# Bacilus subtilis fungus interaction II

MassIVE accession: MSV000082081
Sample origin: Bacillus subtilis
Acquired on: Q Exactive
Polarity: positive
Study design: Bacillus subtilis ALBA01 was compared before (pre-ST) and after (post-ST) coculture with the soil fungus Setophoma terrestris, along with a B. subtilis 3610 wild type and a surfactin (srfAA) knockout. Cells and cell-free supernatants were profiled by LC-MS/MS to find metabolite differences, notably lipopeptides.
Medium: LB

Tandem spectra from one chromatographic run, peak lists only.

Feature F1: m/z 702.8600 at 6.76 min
Large [over 25%]: 90.977	158.964	226.952
Small [up to 25%]: 362.927

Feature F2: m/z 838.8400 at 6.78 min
Large [over 25%]: 90.977	158.964	226.952
Small [up to 25%]: 362.927	430.915

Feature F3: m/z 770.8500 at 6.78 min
Large [over 25%]: 90.977	158.964	226.952
Small [up to 25%]: 362.926	430.916

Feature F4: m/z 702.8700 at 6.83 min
Large [over 25%]: 90.977	158.964	226.952
Small [up to 25%]: 362.925

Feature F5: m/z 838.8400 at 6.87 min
Large [over 25%]: 90.977	158.964	226.952
Small [up to 25%]: 362.927	430.913

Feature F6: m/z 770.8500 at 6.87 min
Large [over 25%]: 90.977	158.964	226.952
Small [up to 25%]: 362.927	430.915

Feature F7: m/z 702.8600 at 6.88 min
Large [over 25%]: 90.977	158.964	226.952
Small [up to 25%]: 362.928

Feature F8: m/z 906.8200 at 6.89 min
Large [over 25%]: 90.977	158.965	226.952	362.928	430.915
Small [up to 25%]: 126.039	294.937

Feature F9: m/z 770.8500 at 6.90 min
Large [over 25%]: 90.977	158.964	226.952
Small [up to 25%]: 362.928	430.914

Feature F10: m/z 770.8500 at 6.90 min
Large [over 25%]: 90.977	158.964	226.952
Small [up to 25%]: 362.927	430.913

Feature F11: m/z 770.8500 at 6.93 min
Large [over 25%]: 90.977	158.964	226.952
Small [up to 25%]: 362.927	430.917

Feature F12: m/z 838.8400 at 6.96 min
Large [over 25%]: 90.977	158.964	226.952	362.928
Small [up to 25%]: 294.938	430.916

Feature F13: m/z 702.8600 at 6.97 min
Large [over 25%]: 90.977	158.964	226.952
Small [up to 25%]: 362.926	430.915

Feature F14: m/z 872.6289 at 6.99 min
Large [over 25%]: 700.474	872.621
Small [up to 25%]: 83.002	146.983	226.952	270.149	288.160	316.155	380.170	812.590

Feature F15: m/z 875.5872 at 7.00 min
Large [over 25%]: 259.097	277.107	287.092	305.101	323.112	875.585
Small [up to 25%]: 123.904	175.132	213.090	231.102	241.086	329.005	441.469	815.565

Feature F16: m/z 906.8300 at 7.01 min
Large [over 25%]: 158.964	226.952
Small [up to 25%]: 90.977	226.930	226.974	362.927	430.917

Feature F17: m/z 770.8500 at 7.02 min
Large [over 25%]: 90.977	158.964	226.952
Small [up to 25%]: 294.939	362.928	430.915

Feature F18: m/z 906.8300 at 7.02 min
Large [over 25%]: 90.977	158.964	226.952	362.927
Small [up to 25%]: 430.913

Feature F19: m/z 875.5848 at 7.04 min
Large [over 25%]: 259.096	323.113	875.586
Small [up to 25%]: 121.848	125.103	213.092	231.102	241.086	243.101	277.107	287.092	295.116	305.101	587.776	638.055	815.558

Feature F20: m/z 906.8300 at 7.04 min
Large [over 25%]: 90.977	158.964	226.952
Small [up to 25%]: 362.926	430.915

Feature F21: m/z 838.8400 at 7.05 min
Large [over 25%]: 90.977	158.964	226.952	362.927
Small [up to 25%]: 430.914

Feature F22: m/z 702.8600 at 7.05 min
Large [over 25%]: 90.977	158.964	226.952
Small [up to 25%]: 362.928

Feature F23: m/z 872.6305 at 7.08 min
Large [over 25%]: 872.625
Small [up to 25%]: 85.010	86.097	125.966	142.149	226.952	270.146	273.814	274.115	298.141	361.067	362.161	395.437	528.125	700.473	804.535	812.600

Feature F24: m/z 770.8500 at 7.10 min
Large [over 25%]: 90.977	158.964	226.952
Small [up to 25%]: 362.928	430.915

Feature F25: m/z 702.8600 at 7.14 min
Large [over 25%]: 90.977	158.964	226.952
Small [up to 25%]: 362.927

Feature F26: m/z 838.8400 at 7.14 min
Large [over 25%]: 90.977	158.964	226.952
Small [up to 25%]: 362.927	430.914

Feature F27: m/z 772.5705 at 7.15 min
Large [over 25%]: 335.221	391.282	772.569
Small [up to 25%]: 95.992	137.080	284.834	513.788	519.362	623.328	629.722

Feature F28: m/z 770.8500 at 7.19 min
Large [over 25%]: 90.977	158.964	226.952	362.926
Small [up to 25%]: 294.939	430.913

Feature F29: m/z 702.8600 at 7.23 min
Large [over 25%]: 90.977	158.964	226.952
Small [up to 25%]: 362.927

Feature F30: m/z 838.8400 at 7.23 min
Large [over 25%]: 90.977	158.964	226.952
Small [up to 25%]: 294.938	362.927	430.914

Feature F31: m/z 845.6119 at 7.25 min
Large [over 25%]: 845.611
Small [up to 25%]: 161.096	189.091	205.085	207.102	217.086	233.082	235.096	251.090	261.075	279.086	297.095	561.338	673.463	785.591

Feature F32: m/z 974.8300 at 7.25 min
Large [over 25%]: 90.977	158.964	226.952
Small [up to 25%]: 362.926	430.914

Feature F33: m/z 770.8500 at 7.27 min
Large [over 25%]: 90.977	158.964	226.952
Small [up to 25%]: 362.926	430.914

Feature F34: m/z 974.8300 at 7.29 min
Large [over 25%]: 90.977	158.964	226.952	362.927
Small [up to 25%]: 430.915	498.902

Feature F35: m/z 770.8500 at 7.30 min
Large [over 25%]: 90.977	158.964	226.952
Small [up to 25%]: 294.939	362.927	430.914

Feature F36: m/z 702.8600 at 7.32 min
Large [over 25%]: 90.977	158.964	226.952
Small [up to 25%]: 294.939	362.927

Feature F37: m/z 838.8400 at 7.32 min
Large [over 25%]: 90.977	158.964	226.952	362.926	430.914

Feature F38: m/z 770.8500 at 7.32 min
Large [over 25%]: 90.977	158.964	226.952
Small [up to 25%]: 362.926	430.915

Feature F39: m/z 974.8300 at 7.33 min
Large [over 25%]: 90.977	158.964	226.952
Small [up to 25%]: 362.929	430.916

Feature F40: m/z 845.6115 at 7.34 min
Large [over 25%]: 233.081	279.086	297.096	845.612
Small [up to 25%]: 85.116	93.860	146.869	187.075	189.091	205.086	207.103	215.072	217.087	235.098	251.092	261.075	309.030	384.875	534.714	561.341	673.465	785.593

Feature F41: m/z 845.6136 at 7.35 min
Large [over 25%]: 279.085	845.612
Small [up to 25%]: 161.096	187.076	189.090	204.068	205.086	207.101	217.086	227.206	233.081	235.096	251.091	261.076	297.097	436.398	629.547	673.465	733.485	785.587

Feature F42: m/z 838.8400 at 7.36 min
Large [over 25%]: 90.977	158.964	226.952	362.927
Small [up to 25%]: 294.939	430.913

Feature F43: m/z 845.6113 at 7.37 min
Large [over 25%]: 279.087	845.610
Small [up to 25%]: 116.069	122.877	187.076	189.091	205.087	207.102	233.082	235.096	251.091	261.075	297.097	449.215	707.871	733.483	771.397	785.588

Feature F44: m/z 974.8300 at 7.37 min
Large [over 25%]: 90.977	158.964	226.952
Small [up to 25%]: 362.928	430.915

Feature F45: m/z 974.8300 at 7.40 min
Large [over 25%]: 158.964	226.952	362.926	430.914
Small [up to 25%]: 90.977

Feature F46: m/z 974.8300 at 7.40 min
Large [over 25%]: 158.964	226.952	362.926
Small [up to 25%]: 90.977	430.915

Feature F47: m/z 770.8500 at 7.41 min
Large [over 25%]: 90.977	158.964	226.952
Small [up to 25%]: 362.926	430.915

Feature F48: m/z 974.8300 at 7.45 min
Large [over 25%]: 90.977	158.964	226.952	362.926
Small [up to 25%]: 430.919

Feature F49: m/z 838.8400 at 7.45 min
Large [over 25%]: 158.964	226.952
Small [up to 25%]: 90.977	294.938	362.927	430.915

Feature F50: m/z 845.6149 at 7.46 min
Large [over 25%]: 279.087	297.096	845.613
Small [up to 25%]: 84.969	104.144	108.961	187.075	205.087	207.102	233.081	251.092	261.076	305.739

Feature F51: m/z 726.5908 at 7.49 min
Large [over 25%]: 181.050	253.071
Small [up to 25%]: 163.076	207.066	209.081	235.061	271.082	309.133	327.144	447.354

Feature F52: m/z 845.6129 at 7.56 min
Large [over 25%]: 251.092	279.086	297.096	845.612
Small [up to 25%]: 160.900	182.937	205.085	233.081	261.075	469.483

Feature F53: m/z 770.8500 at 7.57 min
Large [over 25%]: 90.977	158.964	226.952
Small [up to 25%]: 362.926	430.914

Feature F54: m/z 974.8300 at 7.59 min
Large [over 25%]: 158.964	226.952
Small [up to 25%]: 90.977	362.927	430.914

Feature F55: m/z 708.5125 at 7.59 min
Large [over 25%]: 439.203	495.266	551.329	607.392	663.454
Small [up to 25%]: 327.078	383.140

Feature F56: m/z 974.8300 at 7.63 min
Large [over 25%]: 90.977	158.965	226.952	362.927
Small [up to 25%]: 430.916

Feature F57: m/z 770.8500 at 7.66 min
Large [over 25%]: 90.977	158.964	226.952
Small [up to 25%]: 294.939	362.927	430.915

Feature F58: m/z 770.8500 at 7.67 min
Large [over 25%]: 90.977	158.964	226.952
Small [up to 25%]: 294.939	362.927	430.913

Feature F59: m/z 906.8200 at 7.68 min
Large [over 25%]: 90.977	158.964	226.952
Small [up to 25%]: 362.926	430.915

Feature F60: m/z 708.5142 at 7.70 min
Large [over 25%]: 439.203	495.267	551.329	607.392	663.453
Small [up to 25%]: 167.980	327.079	383.142	401.207	567.530

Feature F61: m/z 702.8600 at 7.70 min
Large [over 25%]: 90.977	158.964	226.952
Small [up to 25%]: 294.939	362.927
